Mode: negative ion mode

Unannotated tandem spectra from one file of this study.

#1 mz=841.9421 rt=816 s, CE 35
strong (>30%): 819.9272 768.4138 820.4285 768.9153 810.9226 746.4006 832.9346 746.9022 811.4233 820.9304 720.3616
medium (5-30%): 823.9303 824.4313 833.4353 769.4166 720.8627 698.3476 811.9233 747.4024 824.9314 802.4193 801.9194

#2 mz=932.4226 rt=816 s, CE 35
strong (>30%): 914.4098
medium (5-30%): 896.3991 915.4125 481.2298 432.1731 414.1627
weak (<5%): 451.2192 609.2883 897.4022 530.1734 884.3993

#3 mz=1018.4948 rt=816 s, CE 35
strong (>30%): 1000.4834 1001.4865
medium (5-30%): 983.4576 988.3422 984.4605
weak (<5%): 982.4742 844.3835

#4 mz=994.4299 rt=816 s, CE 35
strong (>30%): 976.4161
medium (5-30%): 959.3903 977.4121 932.3904 950.4012 946.4081 958.4047 915.3653 879.4002
weak (<5%): 960.3926 933.3907

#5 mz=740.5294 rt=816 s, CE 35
strong (>30%): 694.5228
medium (5-30%): 695.5262
weak (<5%): 650.7427

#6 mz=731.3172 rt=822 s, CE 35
strong (>30%): 713.8017 713.3052 722.3100 714.3007
medium (5-30%): 704.7934 722.8109 705.2941 714.7990 673.8017 705.7943 704.2998 695.7871
weak (<5%): 674.3039 696.2881 723.3126 644.2598

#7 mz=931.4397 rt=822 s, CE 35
strong (>30%): 913.4273 913.9268
medium (5-30%): 914.4252 904.4219 904.9218 907.4271 898.4217 907.9284 898.9229 330.1418 905.4212
weak (<5%): 732.8471 899.4233 747.8523 756.8576 908.4299 733.3484

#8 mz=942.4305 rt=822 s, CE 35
strong (>30%): 924.4172 924.9176 918.4175 918.9185
medium (5-30%): 925.4170 330.1417 909.4117 909.9131 919.4198 915.4123 915.9131 933.4220 752.8441 767.8483 753.3452 312.1313
weak (<5%): 927.4228 910.4135 758.8433

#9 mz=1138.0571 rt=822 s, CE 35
strong (>30%): 1081.0431 1080.5432 1106.5563 1081.5435 1106.0548 1123.5500 1123.0491 1065.5389 1066.0391 1107.0576
medium (5-30%): 1072.0370 1048.5444 1071.5376 1049.0443 1124.0511 1097.5505 1080.0496 1114.5447 1066.5394 1072.5367 1097.0498 1082.0439

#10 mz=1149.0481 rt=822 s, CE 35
strong (>30%): 1091.5332 1134.5405 1134.0397 1092.0338 1076.5289 1077.0293 1117.5464 1117.0447 1135.0413 1092.5341 1125.5347
medium (5-30%): 1077.5284 1102.5419 1118.0469 1102.0402 1125.0347 1091.0393 1083.0267 1082.5280 1059.5339 1076.0330 1126.0350

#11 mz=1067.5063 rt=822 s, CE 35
strong (>30%): 1049.4930
medium (5-30%): 1050.4965 502.2665 1005.4664 600.2667 1023.4778 1031.4817
weak (<5%): 1006.4697

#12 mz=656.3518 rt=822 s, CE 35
strong (>30%): 528.3034
medium (5-30%): 638.3395 529.3069 510.2932 358.1986 468.2348 639.3408
weak (<5%): 340.1879
